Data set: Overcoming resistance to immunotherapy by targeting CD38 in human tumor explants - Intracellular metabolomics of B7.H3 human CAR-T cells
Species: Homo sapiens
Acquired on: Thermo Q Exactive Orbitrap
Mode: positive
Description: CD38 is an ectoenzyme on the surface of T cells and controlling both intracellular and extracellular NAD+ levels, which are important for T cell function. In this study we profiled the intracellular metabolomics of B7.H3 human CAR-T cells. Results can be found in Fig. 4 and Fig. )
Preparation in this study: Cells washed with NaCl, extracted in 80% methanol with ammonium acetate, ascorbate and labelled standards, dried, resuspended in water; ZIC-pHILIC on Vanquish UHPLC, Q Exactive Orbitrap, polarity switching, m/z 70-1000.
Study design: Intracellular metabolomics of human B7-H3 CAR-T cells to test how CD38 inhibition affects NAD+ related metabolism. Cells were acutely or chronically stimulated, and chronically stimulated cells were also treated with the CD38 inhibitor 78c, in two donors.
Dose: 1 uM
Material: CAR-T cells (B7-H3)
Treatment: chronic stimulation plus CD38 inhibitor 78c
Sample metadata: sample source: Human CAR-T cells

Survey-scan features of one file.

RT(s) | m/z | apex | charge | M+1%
171 | 108.045 | 2.7e5 | - | -
172 | 199.108 | 5.4e5 | - | -
172 | 166.093 | 5.3e5 | - | -
172 | 157.050 | 3.1e5 | - | -
172 | 187.080 | 2.4e5 | - | -
173 | 225.087 | 1.8e6 | 1 | 14
173 | 162.103 | 8.6e5 | - | -
173 | 196.061 | 6.3e5 | - | -
173 | 280.102 | 5.5e5 | - | -
173 | 107.061 | 5.4e5 | - | -
173 | 143.045 | 4.0e5 | - | -
173 | 253.119 | 3.4e5 | - | -
173 | 267.145 | 3.1e5 | - | -
173 | 281.113 | 2.8e5 | - | -
174 | 158.118 | 1.7e6 | 1 | 8
174 | 138.055 | 6.2e5 | - | -
174 | 254.064 | 5.6e5 | - | -
174 | 217.071 | 3.0e5 | - | -
174 | 307.093 | 2.6e5 | - | -
175 | 130.050 | 3.7e5 | - | -
175 | 118.050 | 2.9e5 | - | -
177 | 145.098 | 1.2e6 | - | -
177 | 175.098 | 1.1e6 | - | -
177 | 220.120 | 1.1e6 | - | -
177 | 123.067 | 1.0e6 | - | -
177 | 217.120 | 9.6e5 | - | -
177 | 202.109 | 9.4e5 | - | -
177 | 169.109 | 9.2e5 | - | -
177 | 208.120 | 8.4e5 | - | -
177 | 141.077 | 8.1e5 | - | -
177 | 194.104 | 8.0e5 | - | -
177 | 156.077 | 7.9e5 | - | -
177 | 232.119 | 7.7e5 | - | -
177 | 206.104 | 7.4e5 | - | -
177 | 242.223 | 6.3e5 | - | -
177 | 176.093 | 5.8e5 | - | -
177 | 161.082 | 5.2e5 | - | -
177 | 187.098 | 4.2e5 | - | -
177 | 273.146 | 3.7e5 | - | -
177 | 243.135 | 3.7e5 | - | -
177 | 113.091 | 3.6e5 | - | -
177 | 84.045 | 3.3e5 | - | -
177 | 214.109 | 3.2e5 | - | -
177 | 233.115 | 3.0e5 | - | -
177 | 217.108 | 3.0e5 | - | -
177 | 271.130 | 3.0e5 | - | -
178 | 128.052 | 1.6e6 | - | -
178 | 127.055 | 4.5e5 | - | -
178 | 276.072 | 3.9e5 | - | -
178 | 166.050 | 3.4e5 | - | -
178 | 227.055 | 3.2e5 | - | -
178 | 166.062 | 2.4e5 | - | -
179 | 227.067 | 2.0e6 | 1 | 12
179 | 74.060 | 1.9e6 | - | -
179 | 231.098 | 1.7e6 | 1 | 11
179 | 116.071 | 1.2e6 | - | -
179 | 244.118 | 4.8e5 | - | -
179 | 252.108 | 4.7e5 | - | -
179 | 245.103 | 4.7e5 | - | -
179 | 314.181 | 4.4e5 | - | -
179 | 125.035 | 3.1e5 | - | -
179 | 329.098 | 3.1e5 | - | -
179 | 242.066 | 3.0e5 | - | -
179 | 190.050 | 2.8e5 | - | -
179 | 327.119 | 2.3e5 | - | -
179 | 243.108 | 2.2e5 | - | -
180 | 123.051 | 4.7e5 | - | -
180 | 123.062 | 2.4e5 | - | -
183 | 119.061 | 3.6e5 | - | -
183 | 244.095 | 3.3e5 | - | -
183 | 235.081 | 3.1e5 | - | -
183 | 425.138 | 2.9e5 | - | -
183 | 317.098 | 2.3e5 | - | -
184 | 180.077 | 6.8e5 | - | -
184 | 166.087 | 2.6e5 | - | -
184 | 242.103 | 2.5e5 | - | -
185 | 128.082 | 2.1e6 | - | -
185 | 170.093 | 2.1e6 | - | -
185 | 139.098 | 2.0e6 | - | -
185 | 169.109 | 1.9e6 | - | -
185 | 179.093 | 1.9e6 | - | -
185 | 102.066 | 1.9e6 | - | -
185 | 103.087 | 1.9e6 | - | -
185 | 152.082 | 1.8e6 | - | -
185 | 144.113 | 1.8e6 | - | -
185 | 163.098 | 1.7e6 | - | -
185 | 193.109 | 1.7e6 | - | -
185 | 156.077 | 1.7e6 | - | -
185 | 131.082 | 1.6e6 | - | -
185 | 125.082 | 1.6e6 | - | -
185 | 99.056 | 1.6e6 | - | -
185 | 89.071 | 1.6e6 | - | -
185 | 141.077 | 1.6e6 | - | -
185 | 181.109 | 1.5e6 | - | -
185 | 138.066 | 1.5e6 | - | -
185 | 158.093 | 1.5e6 | - | -
185 | 149.083 | 1.5e6 | - | -
185 | 138.103 | 1.5e6 | - | -
185 | 168.114 | 1.5e6 | - | -
185 | 165.114 | 1.4e6 | - | -
185 | 130.098 | 1.4e6 | - | -
185 | 87.092 | 1.4e6 | - | -
185 | 114.066 | 1.4e6 | - | -
185 | 164.082 | 1.4e6 | - | -
185 | 111.092 | 1.3e6 | - | -
185 | 142.098 | 1.3e6 | - | -
185 | 150.103 | 1.3e6 | - | -
185 | 220.120 | 1.3e6 | - | -
185 | 197.104 | 1.2e6 | - | -
185 | 194.104 | 1.2e6 | - | -
185 | 87.056 | 1.2e6 | - | -
185 | 144.077 | 1.2e6 | - | -
185 | 129.102 | 1.1e6 | - | -
185 | 208.120 | 1.1e6 | - | -
185 | 153.077 | 1.1e6 | - | -
185 | 165.077 | 1.1e6 | - | -
185 | 183.088 | 1.0e6 | - | -
185 | 123.067 | 1.0e6 | - | -
185 | 209.104 | 1.0e6 | - | -
185 | 99.092 | 9.8e5 | - | -
185 | 177.114 | 9.8e5 | - | -
185 | 142.061 | 9.8e5 | - | -
185 | 206.104 | 9.8e5 | - | -
185 | 153.114 | 9.8e5 | - | -
185 | 168.077 | 9.7e5 | - | -
185 | 139.087 | 9.7e5 | - | -
185 | 143.082 | 9.7e5 | - | -
185 | 195.124 | 9.4e5 | - | -
185 | 183.124 | 9.4e5 | - | -
185 | 164.094 | 9.1e5 | - | -
185 | 191.093 | 8.9e5 | - | -
185 | 178.109 | 8.6e5 | - | -
185 | 129.066 | 8.3e5 | - | -
185 | 205.109 | 8.0e5 | - | -
185 | 195.088 | 7.3e5 | - | -
185 | 141.103 | 7.1e5 | - | -
185 | 223.119 | 7.0e5 | - | -
185 | 117.102 | 6.9e5 | - | -
185 | 235.119 | 6.6e5 | - | -
185 | 234.135 | 6.3e5 | - | -
185 | 139.051 | 6.3e5 | - | -
185 | 150.066 | 6.2e5 | - | -
185 | 232.119 | 6.2e5 | - | -
185 | 222.135 | 6.1e5 | - | -
185 | 180.113 | 6.0e5 | - | -
185 | 192.125 | 5.8e5 | - | -
185 | 189.114 | 5.7e5 | - | -
185 | 248.113 | 5.5e5 | - | -
185 | 130.061 | 5.2e5 | - | -
185 | 114.055 | 5.1e5 | - | -
185 | 177.078 | 5.0e5 | - | -
185 | 154.061 | 4.6e5 | - | -
185 | 246.135 | 4.5e5 | - | -
185 | 159.077 | 4.4e5 | - | -
185 | 139.062 | 4.3e5 | - | -
185 | 228.124 | 3.6e5 | - | -
185 | 273.109 | 3.6e5 | - | -
185 | 159.113 | 3.4e5 | - | -
185 | 84.064 | 3.0e5 | - | -
185 | 123.092 | 2.9e5 | - | -
185 | 295.140 | 2.3e5 | - | -
185 | 181.098 | 2.2e5 | - | -
185 | 210.124 | 2.2e5 | - | -
186 | 228.269 | 7.7e5 | 1 | 19
186 | 253.129 | 5.0e5 | - | -
186 | 289.103 | 4.2e5 | - | -
186 | 124.053 | 3.3e5 | - | -
186 | 222.088 | 2.5e5 | - | -
187 | 290.070 | 4.0e5 | - | -
188 | 211.072 | 8.3e5 | - | -
188 | 192.078 | 3.2e5 | - | -
188 | 124.112 | 2.7e5 | - | -
190 | 160.061 | 1.2e6 | - | -
190 | 234.098 | 1.2e6 | - | -
190 | 97.040 | 9.0e5 | - | -
190 | 132.066 | 4.8e5 | - | -
191 | 174.076 | 9.4e5 | - | -
191 | 144.102 | 7.4e5 | - | -
191 | 160.087 | 3.0e5 | - | -
192 | 171.150 | 1.3e6 | 1 | 11
192 | 218.083 | 6.0e5 | - | -
192 | 230.103 | 4.9e5 | - | -
192 | 218.066 | 4.5e5 | - | -
192 | 268.093 | 4.1e5 | - | -
192 | 233.915 | 3.8e5 | - | -
193 | 313.103 | 1.2e6 | 1 | 12
193 | 235.069 | 9.9e5 | 1 | 12
193 | 253.082 | 6.0e5 | - | -
193 | 296.061 | 5.7e5 | - | -
193 | 224.103 | 5.0e5 | - | -
193 | 339.130 | 4.4e5 | - | -
193 | 235.913 | 3.2e5 | - | -
193 | 269.046 | 2.6e5 | - | -
193 | 201.059 | 2.2e5 | - | -
193 | 103.956 | 2.2e5 | - | -
194 | 168.066 | 9.9e5 | - | -
194 | 156.029 | 3.7e5 | - | -
194 | 150.055 | 3.5e5 | - | -
195 | 216.051 | 1.6e6 | 1 | 8
195 | 170.118 | 1.0e6 | - | -
